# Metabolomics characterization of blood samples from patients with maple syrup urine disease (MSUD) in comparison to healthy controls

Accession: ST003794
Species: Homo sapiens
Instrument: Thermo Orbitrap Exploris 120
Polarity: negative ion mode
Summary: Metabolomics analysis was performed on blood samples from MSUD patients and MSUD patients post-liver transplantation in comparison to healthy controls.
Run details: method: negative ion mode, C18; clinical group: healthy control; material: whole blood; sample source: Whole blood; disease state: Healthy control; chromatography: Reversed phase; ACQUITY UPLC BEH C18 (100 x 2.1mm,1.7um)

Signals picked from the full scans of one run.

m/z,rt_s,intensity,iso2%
307.1912,117,1.3e5,-
577.2979,117,9.2e4,-
496.9378,117,8.9e4,-
331.1916,117,7.5e4,-
297.1708,117,7.3e4,-
454.2082,117,5.5e4,-
249.0779,117,5.4e5,-
218.9581,117,4.2e5,-
377.2334,117,3.1e5,-
175.9512,117,2.4e5,-
202.8570,117,2.3e5,-
213.1496,117,2.0e5,-
114.9493,117,1.5e5,-
225.1496,117,1.5e5,-
297.2072,117,1.3e5,-
535.1236,117,1.2e5,-
283.1102,117,1.1e5,-
381.2283,117,1.0e5,-
247.0722,117,9.9e4,-
745.2255,117,8.6e4,-
318.9544,117,7.0e4,-
260.8608,117,6.5e4,-
214.8593,117,6.4e4,-
395.2076,117,6.2e4,-
229.9424,117,5.7e4,-
325.1658,117,5.5e4,-
555.2206,117,7.8e5,11
447.1344,117,7.4e5,-
548.2632,117,6.6e5,-
519.1493,117,3.1e5,-
523.1641,117,1.8e5,-
169.1234,117,1.5e5,-
449.1498,117,1.3e5,-
371.2439,117,1.1e5,-
193.0870,117,1.0e5,-
113.9263,117,8.4e4,-
547.0596,117,7.3e4,-
538.9487,117,7.1e4,-
132.9002,117,5.7e4,-
132.9426,117,3.9e5,-
333.2073,117,2.4e5,-
576.2946,117,2.3e5,-
420.8741,117,8.0e4,-
161.9374,117,6.5e4,-
453.2495,117,6.1e4,-
198.8644,118,4.1e5,-
445.1869,118,2.9e5,-
240.0593,118,1.9e5,-
530.2526,118,6.6e4,-
224.0279,118,6.1e4,-
157.1234,118,7.8e5,-
223.0284,118,4.7e5,-
277.1810,118,1.7e5,-
451.2338,118,1.3e5,-
481.1536,118,1.1e5,-
498.2897,118,9.2e4,-
483.2599,118,6.8e4,-
428.1615,118,6.4e4,-
411.1482,118,2.4e5,-
188.9668,118,1.1e5,-
462.9634,118,1.1e5,-
175.0205,118,8.2e4,-
202.8631,118,6.5e4,-
299.1865,118,6.1e4,-
128.9497,118,6.6e5,-
355.2298,118,5.5e5,-
228.8750,118,2.6e5,-
135.8948,118,1.1e5,-
399.2371,118,9.6e4,-
378.2365,118,7.8e4,-
539.9487,118,5.3e4,-
80.9168,119,6.9e5,-
379.2490,119,5.7e5,-
255.0879,119,5.0e5,-
511.1830,119,2.9e5,-
508.9590,119,2.8e5,-
99.9257,119,1.7e5,-
299.2229,119,1.5e5,-
572.2634,119,9.6e4,-
354.2359,119,9.1e4,-
327.1351,119,7.3e4,-
461.1818,119,6.5e4,-
511.9538,119,6.4e5,-
136.8917,119,3.4e5,-
215.1653,119,2.3e5,-
265.1809,119,1.7e5,-
258.8643,119,1.4e5,-
359.2227,119,1.0e5,-
569.2363,119,9.4e4,-
510.2839,119,7.6e4,-
479.1743,119,6.4e4,-
160.9432,119,5.9e4,-
534.2841,119,5.6e4,-
476.9789,119,5.4e4,-
334.2106,119,5.4e4,-
98.9392,119,6.9e5,-
253.1809,119,1.0e5,-
276.0538,119,9.5e4,-
300.8516,119,9.3e4,-
433.2222,119,7.7e4,-
381.2647,119,7.4e4,-
556.2682,119,7.0e4,-
407.2806,119,5.6e4,-
161.9136,119,8.0e5,-
116.9209,119,1.6e5,-
191.1078,119,1.5e5,-
284.8777,119,1.4e5,-
548.2326,119,1.3e5,-
162.9138,119,1.1e5,-
195.1391,119,1.0e5,-
439.2335,119,7.8e4,-
291.1603,119,7.1e4,-
570.3411,119,5.4e4,-
320.9488,120,6.7e5,-
231.8696,120,5.3e5,-
441.2495,120,3.1e5,-
249.1496,120,2.9e5,-
279.1966,120,1.9e5,-
379.2298,120,1.0e5,-
435.1481,120,1.0e5,-
467.2650,120,8.4e4,-
277.0502,120,7.7e4,-
493.1340,120,6.6e4,-
343.1762,120,6.3e4,-
322.9473,120,5.8e4,-
397.2231,120,5.7e4,-
441.9976,120,3.6e5,-
277.1445,120,1.8e5,-
309.1344,120,1.6e5,-
257.2122,120,1.6e5,-
262.8957,120,9.7e4,-
558.2838,120,8.4e4,-
132.9234,120,6.2e4,-
244.9545,120,6.0e4,-
443.2651,120,8.3e4,-
327.1813,120,8.1e4,-
429.1920,120,5.7e4,-
363.2178,120,5.6e4,-
313.8532,120,5.4e4,-
146.8634,120,5.4e4,-
262.0957,121,1.6e5,-
321.9487,121,1.5e5,-
232.8677,121,1.2e5,-
489.2135,121,1.2e5,-
237.1497,121,1.1e5,-
251.1653,121,1.0e5,-
506.9896,121,8.0e4,-
525.1988,121,7.6e4,-
142.9752,121,6.7e4,-
534.9845,121,1.5e5,-
323.2229,121,1.5e5,-
453.3224,121,1.0e5,-
102.9320,121,4.1e5,-
207.1390,121,2.3e5,-
361.2385,121,1.6e5,-
198.9043,121,9.1e4,-
594.3416,121,1.8e5,-
257.1759,121,1.7e5,-
183.1390,121,1.4e5,-
275.0574,121,7.7e4,-
351.1197,121,7.5e4,-
263.1653,121,6.0e4,-
302.9633,121,5.8e4,-
423.2385,121,5.7e4,-
291.1967,121,5.7e4,-
492.2733,122,3.5e5,-
295.1374,122,1.4e5,-
325.1195,122,1.0e5,-
476.2420,122,7.9e4,-
337.2386,122,4.2e5,-
194.0823,122,2.8e5,-
430.8708,122,2.0e5,-
421.1553,122,1.4e5,-
432.8678,122,9.2e4,-
130.9472,122,7.8e4,-
485.1040,122,7.6e4,-
431.1842,122,8.3e5,-
448.1744,122,5.1e5,-
517.1302,122,4.3e5,-
532.2683,122,3.7e5,-
513.1224,122,3.2e5,-
251.1323,122,2.8e5,-
426.8767,122,1.2e5,-
488.8949,122,9.3e4,-
413.1638,122,9.3e4,-
357.2459,122,7.8e4,-
251.9930,122,7.6e4,-
318.9047,122,7.6e4,-
592.3258,122,6.1e4,-
89.0244,122,6.1e5,-
428.8738,122,2.3e5,-
156.9447,122,2.0e5,-
283.1374,122,1.8e5,-
557.1291,122,1.1e5,-
239.1653,122,1.1e5,-
469.2809,122,1.1e5,-
471.1961,122,9.8e4,-
536.2631,122,7.9e4,-
222.9556,122,7.9e4,-
490.8922,122,6.9e4,-
316.9077,122,6.1e4,-
241.1809,123,2.1e5,-
255.1966,123,1.8e5,-
490.2578,123,1.6e5,-
538.2788,123,1.4e5,75
427.2701,123,7.2e4,-
486.8979,123,7.1e4,-
270.2076,123,5.4e4,-
339.2541,123,4.2e5,-
413.1970,123,3.3e5,-
371.1531,123,3.1e5,-
229.1809,123,1.2e5,-
425.2545,123,1.1e5,-
399.2537,123,6.6e4,-
67.8072,123,5.5e4,-
359.2419,123,5.6e5,-
315.2541,123,3.5e5,-
215.9218,123,3.1e5,-
358.2454,123,2.6e5,-
314.2380,123,2.3e5,-
507.2241,123,8.7e4,-
450.1775,123,8.6e4,-
858.5222,123,8.2e4,-
476.1926,123,8.2e4,-
415.1600,123,7.6e4,-
560.2628,123,6.1e4,-
388.1667,123,6.0e4,-
583.2565,124,5.1e5,-
293.1395,124,2.6e5,-
225.1496,124,2.2e5,-
560.2995,124,1.8e5,-
399.2744,124,7.7e4,-
231.0504,124,6.1e4,-
185.9112,124,1.8e5,-
314.0778,124,1.1e5,-
132.9485,124,1.0e5,-
313.1810,124,9.3e4,-
514.2581,124,8.2e4,-
451.1708,124,6.5e4,-
313.0786,124,4.3e5,-
91.0221,124,9.3e4,-
130.9409,124,7.6e4,-
150.0263,124,7.3e4,-
68.0016,124,5.7e4,-
339.2349,124,2.2e5,-
449.1740,124,1.8e5,-
363.2539,125,3.6e5,-
103.0245,125,1.6e5,-
451.3067,125,8.0e4,-
543.2923,125,6.7e4,-
197.1547,125,1.6e5,-
121.0314,125,7.3e4,-
192.8563,125,3.5e5,-
401.3021,125,2.9e5,-
463.1662,125,2.0e5,-
158.9409,125,2.0e5,-
596.3573,125,1.3e5,-
677.1621,125,1.2e5,-
325.2385,125,9.4e4,-
451.0865,125,8.9e4,-
387.2867,125,6.0e4,-
305.2123,125,5.8e4,-
80.9168,125,7.2e5,-
365.0732,125,1.8e5,-
542.2891,125,1.4e5,-
673.4815,125,7.3e4,-
130.9411,125,6.2e4,-
217.8782,126,7.5e5,-
494.2890,126,6.3e5,-
219.8753,126,2.3e5,-
382.1306,126,2.1e5,-
343.2277,126,2.0e5,-
295.1586,126,1.5e5,-
327.1637,126,1.2e5,-
350.1255,126,1.1e5,-
608.2065,126,8.9e4,-
645.1572,126,8.6e4,-
419.1531,126,8.0e4,-
449.1504,126,7.9e4,-
474.1127,126,6.7e4,-
365.1403,126,6.5e4,-
431.3167,126,6.2e4,-
516.2733,126,4.5e5,-
397.0783,126,3.2e5,-
219.0273,126,2.4e5,-
363.2350,126,1.6e5,-
429.3012,126,1.3e5,-
487.1577,126,1.2e5,-
232.0467,126,1.1e5,-
449.2546,126,1.1e5,-
144.8664,126,1.1e5,-
263.0345,126,9.3e4,-
173.8824,126,9.0e4,-
146.8634,126,8.9e4,-
327.2542,126,8.7e4,-
194.8534,126,8.6e4,-
303.9612,126,7.9e4,-
217.0504,126,6.4e4,-
804.6120,126,5.9e4,-
699.5162,126,5.7e4,-
309.1531,126,2.5e5,-
185.1547,126,1.6e5,-
307.1586,126,1.5e5,-
473.1152,126,5.9e4,-
204.0176,126,5.8e4,-
151.0227,127,1.3e5,-
611.0370,127,8.1e4,-
218.0310,127,3.0e5,-
233.1547,127,2.8e5,-
285.2436,127,1.8e5,-
857.5185,127,1.6e5,-
262.0381,127,1.3e5,-
414.9787,127,9.2e4,-
243.1966,127,3.9e5,-
119.0329,127,1.7e5,-
747.5659,127,9.1e4,-
299.1599,127,8.3e4,-
281.2122,127,1.1e5,-
719.4657,127,6.9e4,-
216.8804,128,3.5e5,-
365.2696,128,2.9e5,-
217.0347,128,1.9e5,-
223.1704,128,1.3e5,-
339.1846,128,1.1e5,-
261.0417,128,8.9e4,-
233.0431,128,7.8e4,-
244.8972,128,7.1e5,-
190.8593,128,6.0e5,-
245.8948,128,5.7e5,-
171.8853,128,2.5e5,-
379.1561,128,2.4e5,-
343.9949,128,1.8e5,-
250.1448,128,1.8e5,-
163.8403,128,1.3e5,-
308.2233,128,9.4e4,-
830.5918,128,9.1e4,-
218.8758,128,8.9e4,-
465.1022,128,8.9e4,-
623.2242,128,7.7e4,-
582.3778,128,7.1e4,-
240.9249,128,6.5e4,-
411.0940,128,6.3e5,-
221.1547,128,3.1e5,-
544.3048,128,2.1e5,-
476.2783,128,2.1e5,-
501.1733,128,2.1e5,-
691.1778,128,1.8e5,-
183.0125,128,1.5e5,-
247.8924,128,9.8e4,-
160.9381,128,9.3e4,-
417.1932,128,9.3e4,-
307.2279,128,9.2e4,-
374.1642,128,7.8e4,-
80.9168,128,7.7e5,-
478.2940,128,6.8e5,-
761.5815,128,3.0e5,18
480.3098,128,2.0e5,-
681.3977,128,1.7e5,-
385.2575,128,1.7e5,-
645.3269,128,1.1e5,-
77.7925,128,1.1e5,-
613.0324,128,1.1e5,-
165.0384,128,1.0e5,-
804.6120,128,6.9e4,-
667.3823,128,6.8e4,-
569.1338,128,6.0e4,-
375.2368,128,5.8e4,-
595.2031,128,5.8e4,-
382.2216,128,5.5e4,-
393.1718,129,3.7e5,-
397.1688,129,2.1e5,-
622.2221,129,2.0e5,-
487.1308,129,1.4e5,-
488.1283,129,1.3e5,-
479.1545,129,1.1e5,-
432.2175,129,1.0e5,-
165.8374,129,9.9e4,-
384.2611,129,9.4e4,-
355.2662,129,9.4e4,-
74.3112,129,7.3e4,-
593.4787,129,6.7e4,-
389.2701,129,5.9e4,-
279.1636,129,6.4e5,-
345.2434,129,3.7e5,-
277.1845,129,3.6e5,-
340.2538,129,2.4e5,99
341.2696,129,1.7e5,-
412.0968,129,1.3e5,-
395.1531,129,1.1e5,-
623.3442,129,1.1e5,-
211.1703,129,9.8e4,-
409.1458,129,9.8e4,-
698.5130,129,8.9e4,-
377.2311,129,7.9e4,-
475.1995,129,7.4e4,-
409.0995,129,7.3e4,-
414.1823,129,6.7e4,-
595.4945,129,6.5e4,-
432.1932,129,6.2e4,-
475.1749,129,5.6e4,-
